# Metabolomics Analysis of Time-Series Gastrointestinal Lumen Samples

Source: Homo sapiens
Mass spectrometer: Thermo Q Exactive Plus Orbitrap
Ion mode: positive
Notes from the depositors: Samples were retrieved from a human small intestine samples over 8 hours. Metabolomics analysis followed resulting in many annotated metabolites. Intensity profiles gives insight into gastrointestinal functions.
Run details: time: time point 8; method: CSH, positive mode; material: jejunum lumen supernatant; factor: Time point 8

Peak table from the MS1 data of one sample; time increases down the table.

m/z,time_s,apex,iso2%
189.0531,25,7.6e5,-
233.0795,25,7.3e5,-
230.1186,25,6.9e5,-
226.1449,25,6.5e5,-
188.0713,25,5.6e5,-
196.1560,25,5.5e5,-
240.1815,25,5.4e5,-
140.0713,25,5.2e5,-
185.1292,25,5.1e5,-
146.1182,25,4.8e5,-
196.0978,25,4.7e5,-
152.0227,25,4.6e5,-
307.0705,25,4.0e5,-
205.0980,25,3.8e5,-
213.1247,25,3.7e5,-
300.2030,25,3.7e5,-
204.1029,25,3.5e5,-
498.9033,25,3.3e5,-
283.1763,25,3.1e5,-
120.0813,25,3.1e5,-
216.1027,25,3.0e5,-
277.1062,25,2.9e5,-
168.1027,25,2.4e5,-
154.0869,25,2.3e5,-
153.0665,25,2.2e5,-
196.1343,25,2.2e5,-
234.1358,25,2.2e5,-
176.0666,25,2.1e5,-
183.1136,25,2.1e5,-
284.2080,25,1.9e5,-
192.1237,25,1.9e5,-
185.0928,25,1.9e5,-
212.1294,25,1.8e5,-
169.0978,25,1.7e5,-
158.1546,25,1.7e5,-
124.0763,25,1.5e6,-
123.0558,25,7.3e5,-
122.0969,25,5.3e5,-
261.1127,25,4.3e5,-
150.0919,25,3.8e5,-
190.1446,25,2.5e5,-
164.1078,25,2.4e5,-
178.1234,25,2.1e5,-
133.0865,25,2.0e5,-
226.1085,25,1.8e5,-
174.0533,25,1.8e5,-
244.0980,26,4.9e5,-
200.0747,26,4.7e5,-
176.1076,26,2.4e5,-
176.0714,26,6.6e5,-
249.1586,26,4.8e5,-
538.2836,26,4.5e5,-
462.2693,26,4.2e5,-
178.0869,26,1.7e5,-
498.2906,27,1.3e6,10
285.1112,27,1.2e6,-
516.3014,27,1.1e6,-
301.1636,27,1.0e6,-
215.1261,27,6.9e5,-
480.2800,27,6.8e5,-
146.1545,27,6.7e5,-
181.0728,27,5.5e5,-
338.2069,27,3.6e5,-
295.1335,27,3.5e5,-
283.1531,27,3.2e5,-
301.1537,27,3.0e5,-
225.1108,27,3.0e5,-
207.0597,27,3.0e5,-
184.1339,27,3.0e5,-
158.1183,27,2.8e5,-
164.1208,27,2.8e5,-
188.1078,27,2.7e5,-
340.2609,27,2.7e5,-
128.1439,27,2.5e5,-
125.9868,27,2.5e5,-
190.0869,27,2.4e5,-
267.1216,27,2.2e5,-
385.1968,27,2.1e5,-
271.1168,27,2.0e5,-
224.1282,27,2.0e5,-
207.1390,27,1.9e5,-
329.1588,27,1.9e5,-
203.1398,27,1.9e5,-
241.1061,27,1.8e5,-
251.1386,27,1.8e5,-
492.2815,27,1.8e5,-
238.1078,27,1.8e5,-
283.1167,27,1.8e5,-
295.1170,27,1.7e5,-
371.1698,27,1.7e5,-
232.0977,27,1.7e5,-
172.1339,27,1.3e6,-
289.1770,27,1.1e6,-
235.1814,27,1.1e6,-
193.1444,27,1.0e6,-
453.3455,27,9.3e5,-
286.2026,27,9.3e5,-
135.1021,27,9.3e5,-
246.1711,27,8.2e5,-
215.1397,27,7.8e5,-
238.1425,27,7.5e5,-
279.1715,27,6.5e5,-
170.1182,27,6.0e5,-
197.1292,27,5.8e5,-
490.2657,27,5.6e5,-
425.2529,27,5.4e5,-
166.1234,27,5.3e5,-
210.1109,27,5.2e5,-
423.2374,27,5.2e5,-
154.1233,27,5.1e5,-
183.1024,27,4.8e5,-
211.1450,27,4.5e5,-
329.1699,27,4.4e5,-
308.1870,27,4.4e5,-
188.1289,27,4.3e5,-
399.2007,27,4.2e5,-
239.1189,27,3.7e5,-
355.1749,27,3.4e5,-
285.1321,27,3.4e5,-
214.1445,27,3.3e5,-
245.1394,27,3.3e5,-
169.0865,27,3.2e5,-
439.2323,27,3.2e5,-
238.2025,27,3.2e5,-
441.2478,27,3.1e5,-
241.7067,27,3.1e5,-
245.1871,27,2.9e5,-
200.1078,27,2.7e5,-
449.1802,27,2.7e5,-
145.0766,27,2.5e5,-
479.1206,27,2.5e5,-
202.1447,27,2.5e5,-
208.0976,27,2.4e5,-
155.1072,27,2.4e5,-
228.1606,27,2.4e5,-
210.1709,27,2.2e5,-
217.0986,27,2.1e5,-
288.1818,27,2.1e5,-
563.3586,27,2.0e5,-
243.2078,27,2.0e5,-
494.2962,27,2.0e5,-
579.3535,27,2.0e5,-
287.1483,27,1.8e5,-
217.1554,27,1.8e5,-
199.1449,27,1.8e5,-
290.1611,27,1.8e5,-
222.1135,27,1.8e5,-
309.1819,27,1.7e5,-
142.1233,27,1.7e5,-
260.1509,27,1.6e5,-
198.1497,28,1.5e6,-
264.1818,28,1.3e6,-
216.1603,28,9.2e5,-
261.2185,28,6.1e5,-
170.1546,28,3.7e5,-
247.1552,28,3.5e5,-
233.1869,28,2.8e5,-
198.1775,28,2.6e5,-
274.1660,28,2.0e5,-
217.1919,28,2.0e5,-
310.2026,28,7.6e5,-
595.3511,28,6.3e5,-
468.2835,28,5.7e5,-
236.1504,28,5.6e5,-
186.1496,28,5.2e5,-
219.1235,28,4.6e5,-
238.1004,28,4.5e5,-
242.1761,28,4.3e5,-
259.2027,28,4.0e5,-
214.0356,28,3.6e5,-
214.1505,28,3.5e5,-
290.1975,28,3.0e5,-
336.2396,28,2.6e5,-
352.2343,28,2.4e5,-
300.2183,28,2.4e5,-
381.1455,28,2.3e5,-
262.1661,28,2.3e5,-
383.2443,28,2.1e5,-
330.2289,28,2.1e5,-
241.1443,28,2.0e5,-
202.1812,28,2.0e5,-
211.1339,28,1.9e5,-
593.3348,28,1.9e5,-
306.2289,28,1.8e5,-
545.3644,29,1.4e6,-
999.6061,29,9.9e5,-
252.1582,29,8.5e5,-
259.1553,29,7.4e5,-
358.2713,29,6.8e5,-
166.1597,29,6.7e5,-
184.1704,29,5.5e5,-
446.3132,29,4.7e5,-
272.1506,29,4.7e5,-
255.1603,29,4.2e5,-
1021.5872,29,4.1e5,-
567.3503,29,3.9e5,-
236.1688,29,3.8e5,-
499.3225,29,3.5e5,-
156.1389,29,3.5e5,-
123.0809,29,3.5e5,-
584.3453,29,3.4e5,-
294.1923,29,3.4e5,-
214.0747,29,3.3e5,-
244.1190,29,3.2e5,-
318.1925,29,3.1e5,-
276.1818,29,2.7e5,-
167.1073,29,2.6e5,-
312.2182,29,2.5e5,-
288.2184,29,2.4e5,-
227.1285,29,2.4e5,-
448.3284,29,2.3e5,-
274.2025,29,2.3e5,-
348.2396,29,2.3e5,-
304.2132,29,2.2e5,-
374.2916,29,2.2e5,-
383.2917,29,2.0e5,-
367.2497,29,1.8e5,-
366.2501,29,1.8e5,-
197.1179,29,1.8e5,-
171.1022,29,1.8e5,-
320.2446,29,1.8e5,-
332.2081,29,1.6e5,-
177.1280,29,1.6e5,-
200.1654,29,8.8e5,-
322.2238,29,8.1e5,-
544.2703,29,5.7e5,-
397.3077,29,5.7e5,-
174.1495,29,5.1e5,-
318.2290,29,4.9e5,-
365.1508,29,4.5e5,-
511.2895,29,4.0e5,-
346.2239,29,3.9e5,-
299.1482,29,3.9e5,-
450.3442,29,3.8e5,-
427.2684,29,3.5e5,-
245.2234,29,3.3e5,-
497.2744,29,2.8e5,-
364.2711,29,2.7e5,-
651.3630,29,2.3e5,-
304.1765,29,2.1e5,-
257.1758,29,1.8e5,-
179.1187,29,1.7e5,-
186.2224,29,1.2e6,-
334.2238,29,1.1e6,-
216.1965,29,9.7e5,-
149.0604,29,9.6e5,-
306.1923,29,6.3e5,-
320.2082,29,5.0e5,-
271.1553,29,3.8e5,-
235.1551,29,3.7e5,-
211.0973,29,3.5e5,-
300.1819,29,2.7e5,-
158.1910,29,2.6e5,-
410.2195,29,2.3e5,-
479.2680,29,1.9e5,-
255.1236,29,1.9e5,-
290.2339,29,1.7e5,-
414.3024,30,1.4e6,-
224.1866,30,9.0e5,-
252.2180,30,5.0e5,-
338.2339,30,4.9e5,-
309.2282,30,4.9e5,-
227.1649,30,3.9e5,-
317.2812,30,3.8e5,-
540.3375,30,3.7e5,-
522.3266,30,3.2e5,-
174.1859,30,2.7e5,-
311.1478,30,2.6e5,-
414.3377,30,2.4e5,-
504.3165,30,2.1e5,-
191.1436,30,2.1e5,-
455.1905,30,1.8e5,-
495.3813,30,1.8e5,-
472.3058,30,1.6e5,-
208.1705,30,1.5e6,-
314.2337,30,1.1e6,-
269.1759,30,1.1e6,-
163.1487,30,1.1e6,-
181.1594,30,9.4e5,-
450.2350,30,8.9e5,-
345.3126,30,8.4e5,-
288.2293,30,7.6e5,-
331.2967,30,7.2e5,-
245.1759,30,5.0e5,-
332.2444,30,5.0e5,-
309.1685,30,4.4e5,-
402.2867,30,4.3e5,-
138.1283,30,4.3e5,-
362.2187,30,4.3e5,-
356.2446,30,4.0e5,-
444.2973,30,3.5e5,-
478.2667,30,3.5e5,-
334.1875,30,3.0e5,-
124.1126,30,2.9e5,-
173.1333,30,2.9e5,-
411.3232,30,2.8e5,-
421.2217,30,2.4e5,-
365.2337,30,2.1e5,-
272.1868,30,1.9e5,-
286.2388,30,1.8e5,-
214.1806,31,1.3e6,-
281.1757,31,4.4e5,-
308.2080,31,4.2e5,-
504.2660,31,3.5e5,-
280.1767,31,3.4e5,-
273.1246,31,2.3e5,-
161.1331,31,1.9e5,-
416.2659,31,1.8e5,-
242.1550,31,1.7e5,-
510.2822,31,6.8e5,-
344.2444,31,4.0e5,-
259.2392,31,3.8e5,-
278.1609,31,3.7e5,-
144.9827,31,3.6e5,-
348.2760,31,2.7e5,-
572.2533,31,2.2e5,-
220.1339,31,2.1e5,-
195.1388,31,1.7e5,-
425.3389,32,6.8e5,-
201.1129,32,2.8e5,-
350.2189,32,2.3e5,-
277.1293,32,2.0e5,-
301.1659,32,1.7e5,-
364.2344,32,7.9e5,-
322.1873,32,5.2e5,-
258.2077,32,3.7e5,-
341.1586,32,3.5e5,-
336.2031,32,2.9e5,-
354.2653,32,2.8e5,-
291.1966,32,2.7e5,-
173.1656,32,2.7e5,-
142.0043,32,2.6e5,-
225.1969,32,1.8e5,-
240.1969,33,4.2e5,-
303.2655,33,2.0e5,-
534.3483,33,9.8e5,-
281.1961,33,4.8e5,-
316.2496,33,4.3e5,-
156.1390,33,3.4e5,-
211.1704,33,2.9e5,-
178.1234,33,2.0e5,-
481.3001,33,1.6e5,-
501.3379,33,1.3e6,-
484.3115,33,6.3e5,-
207.1425,33,5.2e5,-
163.0760,33,3.8e5,-
193.1596,33,3.6e5,-
214.0747,33,3.6e5,-
284.1867,33,3.3e5,-
212.0208,33,3.3e5,-
175.1489,33,2.9e5,-
338.2186,33,2.2e5,-
439.3549,34,6.6e5,-
292.1767,34,6.2e5,-
261.1110,34,4.5e5,-
320.2082,34,3.5e5,-
340.2497,34,3.5e5,-
239.1289,34,3.4e5,-
506.2931,34,1.9e5,-
215.1279,34,1.9e5,-
258.2440,34,3.7e5,-
288.9233,34,3.0e5,-
220.9353,34,2.3e5,-
345.2051,35,3.1e5,-
380.2661,35,1.8e5,-
407.2420,35,9.9e5,-
317.2812,35,9.9e5,-
546.3427,35,6.0e5,-
506.3706,35,5.0e5,-
468.3114,35,4.8e5,-
445.2346,35,4.4e5,-
330.2654,35,3.5e5,-
569.4188,35,3.5e5,-
384.2761,35,3.4e5,-
369.2845,35,2.9e5,-
244.2283,35,2.5e5,-
506.3500,35,2.2e5,-
488.3012,35,1.9e5,-
483.2947,36,6.3e5,-
135.1021,36,5.7e5,-
402.2866,36,4.9e5,-
309.2072,36,4.0e5,-
294.2055,36,3.2e5,-
478.3394,36,2.8e5,-
305.2125,36,2.8e5,-
418.2812,36,2.7e5,-
366.2651,36,2.4e5,-
298.2753,36,2.4e5,-
372.2760,36,2.3e5,-
354.2650,36,1.9e5,-
288.1970,36,1.9e5,-
349.2386,36,1.7e5,-
323.2229,36,1.7e5,-
508.3762,36,6.0e5,-
199.1813,36,5.3e5,-
537.4285,36,5.2e5,-
937.5866,36,5.1e5,-
481.3655,36,5.1e5,-
236.1685,36,4.8e5,-
339.2695,36,4.1e5,-
